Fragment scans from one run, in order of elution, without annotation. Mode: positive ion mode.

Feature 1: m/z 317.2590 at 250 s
<productMz>105.0377 107.0531 131.0907 133.0686 133.1068 135.1223 149.0650 150.0686 159.1228 161.1389 173.1399 199.1545 281.2362 299.2462</productMz>
<intensity>37 23 5 12 4 5 100 13 11 5 4 4 9 4</intensity>

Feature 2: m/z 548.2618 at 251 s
<productMz>233.0854 234.0898 253.2047 337.1165 338.1205 339.1206 404.2841 450.2058 450.2911 451.2951 452.2963 468.3021 469.3048 548.2617</productMz>
<intensity>7 1 1 44 10 2 2 2 100 36 4 30 12 37</intensity>

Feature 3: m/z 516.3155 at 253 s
<productMz>126.0259 159.1219 161.1371 199.1540 208.0700 319.2520 337.2630 338.2663 355.2744 356.2773 462.2819 463.2857 480.2937 481.2961</productMz>
<intensity>100 23 19 14 14 18 51 14 48 12 47 15 42 13</intensity>

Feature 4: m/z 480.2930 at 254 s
<productMz>121.1060 126.0258 133.0906 147.1210 159.1230 161.1379 175.1532 201.1692 208.0702 337.2632 339.2804 355.2736 464.2965 465.2952</productMz>
<intensity>14 100 19 15 22 20 13 27 22 24 23 27 52 15</intensity>

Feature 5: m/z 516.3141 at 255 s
<productMz>126.0256 159.1212 161.1369 199.1538 208.0697 319.2510 337.2624 338.2662 355.2730 356.2766 462.2809 463.2845 480.2918 481.2958</productMz>
<intensity>100 22 19 14 15 17 45 14 37 12 43 14 33 11</intensity>

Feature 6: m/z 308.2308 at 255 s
<productMz>122.0640 123.0718 136.0791 137.0879 178.1289 179.1354 180.1390 192.1434 262.2234 263.2286 290.2196 291.2225 292.2275 308.2308</productMz>
<intensity>4 2 5 1 2 8 1 3 9 2 67 10 2 100</intensity>

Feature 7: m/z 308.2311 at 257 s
<productMz>95.0864 107.0877 119.0910 122.0637 123.0715 136.0798 149.0994 179.1349 192.1425 206.1589 262.2259 290.2199 291.2236 308.2310</productMz>
<intensity>2 2 2 5 5 7 4 8 4 2 9 73 11 100</intensity>

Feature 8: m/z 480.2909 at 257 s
<productMz>126.0254 133.1045 135.1190 145.1046 147.1215 159.1227 161.1370 201.1700 208.0692 215.1854 321.2691 339.2776 464.2966 465.3004</productMz>
<intensity>79 16 17 21 17 29 27 48 34 35 19 43 100 17</intensity>

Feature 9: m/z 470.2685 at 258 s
<productMz>105.0736 107.0886 121.1037 133.1090 145.1064 147.1220 159.1215 173.1404 253.2024 254.2065 279.2216 311.2072 329.2198 468.2531</productMz>
<intensity>6 6 7 7 9 8 16 7 100 20 11 10 20 16</intensity>

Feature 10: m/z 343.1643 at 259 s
<productMz>95.0507 105.0365 107.0878 123.0840 125.0996 127.1166 133.1042 137.1007 149.0983 155.1139 163.0806 164.0840 175.1526 275.2068</productMz>
<intensity>7 100 8 10 10 12 11 8 10 10 98 11 7 7</intensity>

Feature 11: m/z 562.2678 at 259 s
<productMz>126.0264 135.1209 147.1211 159.1210 161.1391 201.1689 208.0676 213.1697 321.2677 337.1117 339.2790 351.1519 462.2832 464.2970</productMz>
<intensity>100 20 30 25 24 28 25 29 27 31 29 41 20 63</intensity>

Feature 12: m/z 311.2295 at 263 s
<productMz>105.0365 105.0721 107.0881 109.1030 119.0878 123.0821 125.0978 127.1150 133.1031 137.0996 147.1215 149.0626 149.0991 151.1144</productMz>
<intensity>44 8 9 11 8 9 10 10 8 9 9 100 10 10</intensity>

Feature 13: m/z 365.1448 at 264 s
<productMz>105.0716 107.0876 109.0702 119.0876 123.0826 137.1023 159.1193 161.1373 241.1312 259.1378 260.1433 277.1512 363.2301 365.1423</productMz>
<intensity>9 8 10 9 8 8 11 8 12 100 9 9 8 29</intensity>

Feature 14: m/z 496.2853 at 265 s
<productMz>121.1032 126.0249 145.1036 147.1217 159.1201 161.1358 201.1684 208.0676 213.1700 337.2609 339.2750 371.2659 462.2789 464.2955</productMz>
<intensity>22 100 19 21 24 17 21 30 20 47 22 19 46 55</intensity>

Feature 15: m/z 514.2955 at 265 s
<productMz>126.0242 159.1211 161.1366 199.1528 208.0692 209.1362 213.1684 227.1491 319.2495 337.2601 338.2602 371.2667 462.2793 463.2831</productMz>
<intensity>54 12 11 16 26 15 16 24 23 63 11 20 100 26</intensity>

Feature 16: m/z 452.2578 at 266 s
<productMz>133.1044 145.1043 147.1193 159.1194 163.0797 251.1867 252.1895 253.1989 277.2015 295.2123 296.2143 355.2717 416.2353 435.2325</productMz>
<intensity>17 19 24 25 29 23 15 18 19 100 18 40 21 23</intensity>

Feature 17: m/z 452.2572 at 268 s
<productMz>122.0301 157.1047 159.1204 187.1161 211.1532 251.1848 252.1915 253.2003 277.2014 295.2124 296.2155 327.1854 416.2350 435.2304</productMz>
<intensity>9 11 19 10 11 24 9 17 21 100 23 19 11 16</intensity>

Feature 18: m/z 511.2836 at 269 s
<productMz>126.0263 133.1045 145.1049 147.1202 157.1044 159.1215 211.1513 213.1682 239.1847 253.2007 255.2160 351.1697 395.3030 396.3064</productMz>
<intensity>34 53 64 46 72 58 46 34 34 97 73 51 100 32</intensity>

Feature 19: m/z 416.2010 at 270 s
<productMz>99.0455 105.0365 109.1033 145.0532 145.1024 149.0633 149.0988 150.0680 151.0798 193.0911 213.1690 233.1079 253.2015 414.3461</productMz>
<intensity>6 11 4 6 4 100 3 14 3 5 3 6 4 9</intensity>

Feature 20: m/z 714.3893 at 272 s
<productMz>84.0478 98.0630 126.0583 127.0430 127.0608 138.0584 144.0691 145.0717 168.0703 186.0810 187.0834 204.0915 205.0948 299.2444</productMz>
<intensity>3 2 34 3 3 29 38 2 15 80 7 100 11 3</intensity>

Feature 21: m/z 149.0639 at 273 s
<productMz>77.0415 95.0514 105.0374 106.0406 149.0642</productMz>
<intensity>15 21 100 5 17</intensity>

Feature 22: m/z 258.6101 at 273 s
<productMz>77.0427 95.0513 105.0367 106.0398 160.9953 163.0801 164.0832 179.0068 197.0175 211.0337 215.0286 216.0330 229.0439 233.0405</productMz>
<intensity>2 3 100 9 6 40 5 13 26 4 40 4 3 2</intensity>

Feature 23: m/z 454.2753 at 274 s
<productMz>145.1050 147.1210 157.1053 159.1214 171.1216 186.0638 197.1377 211.1542 223.1539 253.2021 254.2063 279.2183 280.2218 297.2299</productMz>
<intensity>15 16 14 24 14 24 11 19 14 100 18 84 18 44</intensity>

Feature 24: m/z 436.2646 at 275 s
<productMz>122.0299 145.1049 147.1212 157.1028 159.1209 161.1368 253.2028 279.2183 280.2219 297.2295 298.2330 315.2404 419.2363 436.2645</productMz>
<intensity>17 12 17 13 24 24 21 53 14 100 21 67 25 12</intensity>

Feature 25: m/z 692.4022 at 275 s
<productMz>253.2022 254.2046 279.2185 280.2208 297.2293 298.2329 329.2022 400.2415 418.2529 419.2552 436.2636 437.2540 454.2752 455.2780</productMz>
<intensity>72 14 66 16 100 26 13 19 43 12 32 12 78 20</intensity>

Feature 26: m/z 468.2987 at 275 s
<productMz>147.1210 159.1206 161.1374 177.1323 233.0840 261.1169 319.2514 337.2607 338.2660 355.2749 412.2962 422.2929 430.3071 468.2987</productMz>
<intensity>9 6 7 5 11 32 9 20 6 13 13 7 11 100</intensity>

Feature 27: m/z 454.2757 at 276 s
<productMz>121.1049 145.1053 147.1210 157.1055 159.1214 171.1221 186.0633 211.1536 223.1534 253.2025 254.2048 279.2189 280.2221 297.2292</productMz>
<intensity>14 15 21 14 26 16 25 18 13 100 21 87 22 39</intensity>

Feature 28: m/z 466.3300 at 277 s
<productMz>145.1055 147.1217 158.0863 159.1210 161.1380 199.1544 213.1696 261.1172 319.2508 337.2620 338.2675 355.2728 412.2974 430.3065</productMz>
<intensity>16 27 22 31 35 21 17 16 45 100 21 53 60 47</intensity>

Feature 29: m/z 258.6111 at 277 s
<productMz>95.0523 105.0366 106.0409 160.9958 163.0805 164.0831 179.0066 180.0092 191.0643 197.0176 198.0215 215.0290 216.0330 233.0392</productMz>
<intensity>4 93 9 17 35 6 33 5 6 62 6 100 9 6</intensity>

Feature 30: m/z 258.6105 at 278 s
<productMz>95.0524 105.0368 106.0402 160.9954 163.0797 164.0825 179.0068 191.0645 197.0175 198.0206 209.0744 215.0281 216.0319 233.0409</productMz>
<intensity>4 100 10 13 34 3 32 4 61 5 3 88 8 5</intensity>

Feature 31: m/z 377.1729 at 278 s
<productMz>105.0359 145.0734 160.9952 179.0068 191.0636 197.0176 197.0884 206.0937 209.0746 215.0284 258.1087 277.0808 295.0927 313.1040</productMz>
<intensity>26 13 15 28 13 53 26 14 15 82 100 11 59 34</intensity>

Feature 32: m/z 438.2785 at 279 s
<productMz>145.1052 157.1044 159.1207 171.1206 173.1364 185.1367 187.1526 199.1539 213.1687 225.1698 281.2334 282.2369 402.2550 420.2677</productMz>
<intensity>10 8 14 8 12 10 8 11 10 9 100 21 12 17</intensity>

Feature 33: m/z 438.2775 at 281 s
<productMz>145.1046 147.1202 157.1057 159.1208 171.1212 173.1359 185.1362 199.1525 213.1684 225.1686 281.2330 282.2359 402.2566 420.2672</productMz>
<intensity>12 8 8 13 10 14 12 12 12 9 100 22 10 11</intensity>

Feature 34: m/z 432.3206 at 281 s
<productMz>133.1053 135.1193 147.1208 149.1347 158.0855 159.1209 175.1143 175.1531 177.1293 201.1681 215.1836 321.2657 339.2762 414.3089</productMz>
<intensity>27 29 39 31 44 32 34 33 28 47 41 44 71 100</intensity>

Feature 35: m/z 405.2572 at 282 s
<productMz>83.0880 97.1033 107.0882 125.0984 135.0827 143.1091 153.0937 171.1035 189.1156 217.1476 227.1320 245.1431 369.2328 387.2467</productMz>
<intensity>10 39 27 100 16 11 19 33 52 55 43 71 17 39</intensity>

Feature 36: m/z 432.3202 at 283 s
<productMz>107.0878 133.1041 135.1194 147.1189 149.1354 158.0847 159.1203 161.1355 201.1691 215.1829 321.2648 339.2755 414.3100 415.3136</productMz>
<intensity>26 24 27 31 30 22 22 27 25 31 61 94 100 21</intensity>

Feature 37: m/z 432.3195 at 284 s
<productMz>107.0881 133.1036 135.1188 147.1199 158.0843 161.1358 201.1675 213.1666 215.1835 227.1852 321.2642 339.2756 414.3091 415.3109</productMz>
<intensity>31 31 42 44 30 33 32 32 41 30 74 100 98 32</intensity>

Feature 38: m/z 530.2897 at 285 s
<productMz>135.1187 158.0848 161.1338 175.1516 201.1682 215.1846 229.1650 321.2634 322.2682 339.2748 340.2790 414.3081 415.3126 416.3118</productMz>
<intensity>7 8 6 6 8 11 6 25 8 39 11 100 33 6</intensity>

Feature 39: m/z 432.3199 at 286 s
<productMz>105.0353 107.0877 133.1042 147.1178 149.0625 150.0663 161.1356 175.1147 215.1838 235.1369 321.2646 339.2758 414.3096 415.3113</productMz>
<intensity>11 11 12 7 100 11 8 10 9 18 19 23 22 8</intensity>

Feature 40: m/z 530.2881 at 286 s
<productMz>133.1040 135.1198 147.1194 159.1218 161.1343 175.1515 211.1529 215.1831 321.2652 322.2662 339.2757 340.2775 414.3100 415.3126</productMz>
<intensity>9 8 11 10 10 8 7 10 25 8 41 13 100 37</intensity>

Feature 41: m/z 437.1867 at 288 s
<productMz>125.0992 133.1029 175.1154 190.1192 227.1329 228.1359 235.1379 236.1407 246.1462 317.1432 377.1641 435.1712 435.2454 435.2790</productMz>
<intensity>4 3 13 4 6 4 24 4 6 7 18 100 4 4</intensity>

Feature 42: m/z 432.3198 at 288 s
<productMz>97.1029 107.0880 125.0988 149.0623 171.1047 175.1151 189.1158 227.1319 228.1365 235.1379 245.1427 246.1479 397.2301 415.2426</productMz>
<intensity>21 10 61 37 29 21 48 89 10 39 100 11 10 11</intensity>

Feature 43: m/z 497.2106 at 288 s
<productMz>117.0725 126.0242 133.1039 157.1054 175.1141 259.0993 260.1024 261.1141 262.1167 317.1412 377.1637 437.1866 464.2922 497.2095</productMz>
<intensity>8 8 5 5 9 100 14 93 12 7 15 21 10 21</intensity>

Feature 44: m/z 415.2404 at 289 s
<productMz>83.0876 97.1034 107.0878 125.0990 133.1002 147.1202 149.0625 153.0925 157.1025 171.1055 175.1158 189.1160 227.1317 415.2394</productMz>
<intensity>29 41 30 100 14 13 33 13 11 26 13 46 33 34</intensity>

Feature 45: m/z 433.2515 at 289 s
<productMz>97.1039 107.0873 125.0982 149.0622 171.1048 175.1152 189.1153 227.1313 228.1337 235.1373 245.1430 246.1457 397.2315 415.2394</productMz>
<intensity>21 14 69 11 32 9 60 92 10 21 100 12 13 13</intensity>

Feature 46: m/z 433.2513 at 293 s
<productMz>97.1029 107.0883 125.0984 126.1022 135.0828 153.0936 171.1042 189.1154 227.1319 228.1348 245.1429 246.1460 397.2294 415.2398</productMz>
<intensity>23 8 52 5 7 7 30 42 100 12 51 7 11 19</intensity>

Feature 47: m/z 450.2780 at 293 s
<productMz>97.1030 107.0872 125.0983 143.1095 153.0938 171.1042 189.1152 190.1185 227.1314 228.1355 245.1429 246.1465 397.2292 415.2393</productMz>
<intensity>15 7 41 6 6 25 39 6 100 10 61 8 19 33</intensity>

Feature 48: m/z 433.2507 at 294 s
<productMz>83.0869 97.1029 107.0874 125.0980 126.1014 153.0946 171.1047 189.1147 227.1317 228.1355 245.1422 246.1484 397.2289 415.2399</productMz>
<intensity>6 19 10 56 6 6 27 38 100 11 52 6 13 15</intensity>

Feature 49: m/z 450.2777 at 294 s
<productMz>125.0987 147.1210 153.0929 157.1030 171.1060 189.1153 227.1323 228.1392 245.1439 246.1499 397.2283 415.2413 447.2125 447.2428</productMz>
<intensity>36 9 10 8 24 47 100 14 53 10 13 26 10 10</intensity>

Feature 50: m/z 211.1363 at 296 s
<productMz>77.0402 95.0515 95.0864 105.0355 105.0726 106.0397 107.0878 131.0876 149.0625 150.0665</productMz>
<intensity>8 9 2 100 2 10 2 2 50 3</intensity>

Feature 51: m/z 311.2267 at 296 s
<productMz>91.0552 95.0500 95.0874 105.0354 107.0872 123.0811 125.0998 133.1029 139.1152 147.1192 149.0619 151.1161 163.1131 293.2159</productMz>
<intensity>7 7 10 46 10 9 6 10 7 6 100 11 7 12</intensity>

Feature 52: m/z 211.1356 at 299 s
<productMz>77.0402 79.0555 81.0336 81.0719 83.0495 95.0501 105.0356 105.0713 106.0372 115.0571 119.0870 129.0716 149.0617 150.0647</productMz>
<intensity>7 3 4 3 3 16 100 5 9 2 2 2 51 4</intensity>

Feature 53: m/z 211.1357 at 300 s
<productMz>77.0395 81.0362 83.0522 95.0510 105.0351 105.0735 106.0373 119.0886 121.1026 149.0613</productMz>
<intensity>3 2 2 10 100 2 6 2 2 43</intensity>

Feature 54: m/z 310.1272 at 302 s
<productMz>71.0142 91.0546 95.0876 100.0231 105.0347 116.0171 118.0332 121.1017 133.1015 135.0824 165.0945 166.9582 184.9714 205.1267</productMz>
<intensity>14 8 13 18 8 42 26 8 8 8 9 100 10 10</intensity>

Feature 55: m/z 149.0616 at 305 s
<productMz>77.0409 78.0443 95.0505 105.0363 106.0397 149.0621</productMz>
<intensity>26 4 31 100 9 13</intensity>

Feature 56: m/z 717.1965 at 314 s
<productMz>585.1566 626.1604 644.1652 645.1732 646.1653 647.1678 648.1618 657.1777 658.1797 659.1724 660.1757 661.1755 702.1774 717.1967</productMz>
<intensity>3 4 54 23 22 7 13 21 11 12 6 4 5 100</intensity>

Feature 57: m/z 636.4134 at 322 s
<productMz>126.0560 138.0555 144.0660 145.0614 168.0671 186.0769 204.0878 205.0923 222.0995 397.3122 462.2978 555.3567 595.3012 613.3136</productMz>
<intensity>62 24 9 9 12 24 100 9 6 10 6 6 7 19</intensity>

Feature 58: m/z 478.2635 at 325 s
<productMz>126.0217 145.1020 159.1189 161.1318 173.0954 208.0648 233.0807 269.1355 335.2389 353.2486 354.2525 355.2592 475.2663 478.2651</productMz>
<intensity>10 6 6 7 5 7 25 6 10 100 26 5 6 27</intensity>

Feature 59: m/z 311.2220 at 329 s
<productMz>79.0557 91.0541 93.0718 95.0508 95.0862 105.0339 119.0492 121.1015 131.0854 145.1006 147.0445 149.0597 151.1117 157.1012</productMz>
<intensity>4 4 3 4 4 26 11 4 5 4 6 100 4 4</intensity>

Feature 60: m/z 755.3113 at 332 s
<productMz>195.1172 253.1582 254.1626 313.1794 314.1841 455.2050 515.2255 575.2483 635.2697 636.2730 695.2911 696.2958 697.2952 755.3119</productMz>
<intensity>4 10 3 7 3 4 5 11 17 5 41 15 4 100</intensity>

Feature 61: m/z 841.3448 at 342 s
<productMz>221.1314 279.1721 339.1940 340.1964 399.2166 541.2381 601.2516 661.2800 721.2999 722.3073 781.3224 782.3254 783.3272 841.3440</productMz>
<intensity>2 5 7 3 3 2 2 5 13 4 35 12 4 100</intensity>

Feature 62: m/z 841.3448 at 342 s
<productMz>221.1313 279.1736 339.1941 340.1977 399.2153 601.2622 661.2803 662.2822 721.3021 722.3019 781.3214 782.3259 783.3317 841.3440</productMz>
<intensity>2 7 8 3 3 4 6 3 13 5 31 14 4 100</intensity>

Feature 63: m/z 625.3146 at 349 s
<productMz>211.0919 393.9684 415.9684 437.2112 438.2146 455.9827 475.9903 477.9856 540.0021 541.0048 558.0137 622.0250 623.0278 625.3163</productMz>
<intensity>2 2 2 8 2 2 2 4 11 2 4 100 25 29</intensity>

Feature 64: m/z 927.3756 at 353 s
<productMz>131.0822 305.1859 365.2091 366.2069 425.2311 426.2304 687.3018 747.3174 807.3364 808.3399 867.3552 868.3589 869.3600 927.3773</productMz>
<intensity>1 2 4 2 3 2 1 3 8 3 24 10 3 100</intensity>

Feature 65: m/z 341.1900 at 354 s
<productMz>105.0326 143.0869 163.0739 259.1660 269.1314 285.1281 341.1897</productMz>
<intensity>89 5 100 11 5 11 59</intensity>

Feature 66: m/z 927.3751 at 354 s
<productMz>305.1878 365.2082 366.2098 425.2327 426.2323 687.2907 747.3234 748.3158 807.3375 808.3347 867.3561 868.3572 869.3693 927.3783</productMz>
<intensity>2 3 2 3 2 2 3 1 8 4 21 10 3 100</intensity>

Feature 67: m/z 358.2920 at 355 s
<productMz>85.0281 105.0323 107.0822 121.0282 122.0276 133.0644 144.1016 161.0588 163.0731 164.0769 179.0676 197.1883 299.2180 358.2927</productMz>
<intensity>100 63 5 41 5 5 13 4 49 6 24 8 19 59</intensity>

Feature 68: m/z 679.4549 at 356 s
<productMz>171.1016 335.2165 337.1020 338.1077 363.1167 365.1334 365.2288 366.1367 367.1411 367.2060 677.3516 677.3916 677.4392 679.4560</productMz>
<intensity>1 3 16 2 3 29 1 6 1 5 1 2 2 100</intensity>

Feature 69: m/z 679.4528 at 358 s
<productMz>149.0558 243.0961 337.1011 338.1050 339.1071 363.1136 365.1324 365.1905 365.2283 366.1359 367.1374 367.2046 677.4379 679.4548</productMz>
<intensity>3 2 49 13 3 4 100 7 6 22 3 7 3 65</intensity>

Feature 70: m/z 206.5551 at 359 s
<productMz>56.9682 77.0390 95.0502 105.0331 106.0400 117.0005 150.9818 160.9897 168.9901 178.9990 197.0101 198.0168 199.0373</productMz>
<intensity>5 28 20 100 9 7 21 21 6 48 92 6 6</intensity>

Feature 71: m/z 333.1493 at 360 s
<productMz>105.0326 106.0358 149.0580 150.0614 178.9994 197.0098 215.0199</productMz>
<intensity>28 3 100 11 2 3 4</intensity>

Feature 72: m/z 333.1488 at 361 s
<productMz>105.0326 106.0361 149.0580 150.0613 178.9992 197.0096 215.0202</productMz>
<intensity>29 2 100 11 1 3 4</intensity>

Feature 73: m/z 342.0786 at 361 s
<productMz>105.0325 106.0358 149.0580 150.0602 150.9821 163.0736 168.9921 194.9725 195.0078 212.9822 220.9868 230.9915 238.9971 283.0225</productMz>
<intensity>100 9 58 6 21 11 8 5 10 17 5 5 19 20</intensity>

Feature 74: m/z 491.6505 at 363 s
<productMz>105.0324 149.0579 150.0613 178.9995 197.0098 215.0197 267.0509 285.0610 334.0927 335.0955 371.0760 389.0863 475.1011 476.1041</productMz>
<intensity>37 59 6 4 6 10 6 9 100 12 12 9 28 8</intensity>

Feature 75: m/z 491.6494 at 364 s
<productMz>105.0322 149.0576 150.0609 178.9990 197.0096 215.0199 267.0506 285.0608 334.0921 335.0952 371.0757 389.0850 475.1002 476.1039</productMz>
<intensity>47 72 7 5 8 13 7 10 100 12 14 10 30 9</intensity>

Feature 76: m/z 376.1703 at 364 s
<productMz>105.0323 106.0354 149.0575 150.0608</productMz>
<intensity>21 1 100 10</intensity>

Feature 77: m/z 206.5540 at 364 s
<productMz>56.9682 77.0377 95.0493 105.0335 116.9998 150.9817 160.9866 178.9994 197.0084</productMz>
<intensity>6 12 22 100 9 16 15 51 65</intensity>

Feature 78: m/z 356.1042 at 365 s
<productMz>83.0860 95.0493 105.0322 106.0377 119.0479 149.0574 150.0604 160.9872 178.9991 197.0095 209.1505 215.0186 285.0574 311.0765</productMz>
<intensity>1 2 36 1 7 100 3 2 3 5 1 10 3 4</intensity>

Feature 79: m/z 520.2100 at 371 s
<productMz>99.0420 105.0318 149.0571 150.0605 184.0702 193.0836 194.0865 293.0966 333.0874 337.1220 403.1281</productMz>
<intensity>3 11 100 10 2 8 1 1 1 4 1</intensity>

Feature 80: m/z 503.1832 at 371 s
<productMz>99.0426 105.0319 106.0341 149.0571 150.0601 193.0823 282.0797 337.1227</productMz>
<intensity>4 12 1 100 10 5 2 2</intensity>

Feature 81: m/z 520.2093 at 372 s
<productMz>99.0427 105.0320 124.9994 149.0570 150.0609 163.0723 184.0699 185.0742 193.0818 293.0999 333.0941 337.1224 338.1268 403.1291</productMz>
<intensity>2 10 1 100 10 1 35 2 6 1 2 4 1 1</intensity>

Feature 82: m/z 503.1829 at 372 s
<productMz>93.0680 99.0411 105.0313 106.0360 149.0572 150.0608 163.0731 193.0828 282.0783 337.1217 361.2681 373.2187 501.2736 501.3264</productMz>
<intensity>1 1 12 1 100 11 2 4 4 2 5 3 1 2</intensity>

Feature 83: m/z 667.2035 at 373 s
<productMz>233.0731 261.0977 337.0990 337.2260 338.1027 339.1016 339.2438 353.0940 355.2101 371.2029 373.2193 374.2243 391.2286 664.3317</productMz>
<intensity>8 2 100 5 20 3 10 8 8 5 23 4 8 3</intensity>

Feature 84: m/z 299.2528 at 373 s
<productMz>79.0540 81.0690 83.0864 93.0682 95.0844 97.1000 109.0996 133.0977 141.1249 252.2644 253.2653 264.2633 282.2730 283.2740</productMz>
<intensity>17 28 15 18 31 13 24 14 14 47 13 34 100 16</intensity>

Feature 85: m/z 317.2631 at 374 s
<productMz>81.0691 83.0845 95.0480 95.0841 97.1007 105.0314 106.0341 109.0990 119.0836 123.1158 141.1251 147.1136 149.0569 150.0603</productMz>
<intensity>2 1 1 3 1 38 3 3 1 1 1 1 100 10</intensity>

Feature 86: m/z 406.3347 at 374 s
<productMz>95.0585 105.0295 126.0521 149.0578 268.2931 333.2778 333.3205 334.3230 345.3179 360.3310 361.3329 362.3467 363.3450 406.3358</productMz>
<intensity>14 3 5 4 4 5 100 23 4 43 14 29 7 97</intensity>

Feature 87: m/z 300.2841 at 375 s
<productMz>79.0533 81.0691 82.0647 83.0849 93.0686 95.0839 109.0982 121.0993 252.2634 253.2666 264.2636 265.2651 282.2737 283.2773</productMz>
<intensity>4 6 4 4 4 9 4 3 45 7 40 7 100 18</intensity>

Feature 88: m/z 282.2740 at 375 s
<productMz>79.0539 81.0682 82.0643 83.0844 93.0680 95.0835 97.0991 107.0833 109.0974 252.2638 253.2676 264.2633 265.2667 282.2739</productMz>
<intensity>3 4 5 3 5 7 4 2 3 32 6 33 4 100</intensity>

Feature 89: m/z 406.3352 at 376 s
<productMz>84.0791 95.0576 126.0535 130.0856 147.1099 308.2889 333.3209 334.3222 345.3191 360.3315 361.3296 362.3451 363.3517 406.3357</productMz>
<intensity>29 10 5 17 16 5 100 23 5 48 12 29 6 91</intensity>

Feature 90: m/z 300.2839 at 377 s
<productMz>79.0537 81.0688 82.0650 83.0843 93.0685 95.0841 97.0988 109.0990 252.2638 253.2670 264.2634 265.2659 282.2736 283.2777</productMz>
<intensity>5 7 4 5 5 9 4 4 47 8 42 7 100 19</intensity>

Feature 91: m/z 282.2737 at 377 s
<productMz>79.0537 81.0685 82.0632 83.0844 93.0683 95.0833 97.0983 121.0964 252.2637 253.2653 262.2479 264.2631 265.2681 282.2736</productMz>
<intensity>5 8 7 5 5 6 3 4 38 5 5 42 7 100</intensity>

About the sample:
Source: Homo sapiens
Instrument: maXis
Preparation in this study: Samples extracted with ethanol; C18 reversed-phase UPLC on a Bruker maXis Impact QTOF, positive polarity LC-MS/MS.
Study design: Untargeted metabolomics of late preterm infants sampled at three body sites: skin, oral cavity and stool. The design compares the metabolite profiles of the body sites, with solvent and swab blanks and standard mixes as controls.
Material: feces
Method: C18 RP-UPLC maXis Impact positive mode
Clinical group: healthy late preterm infant
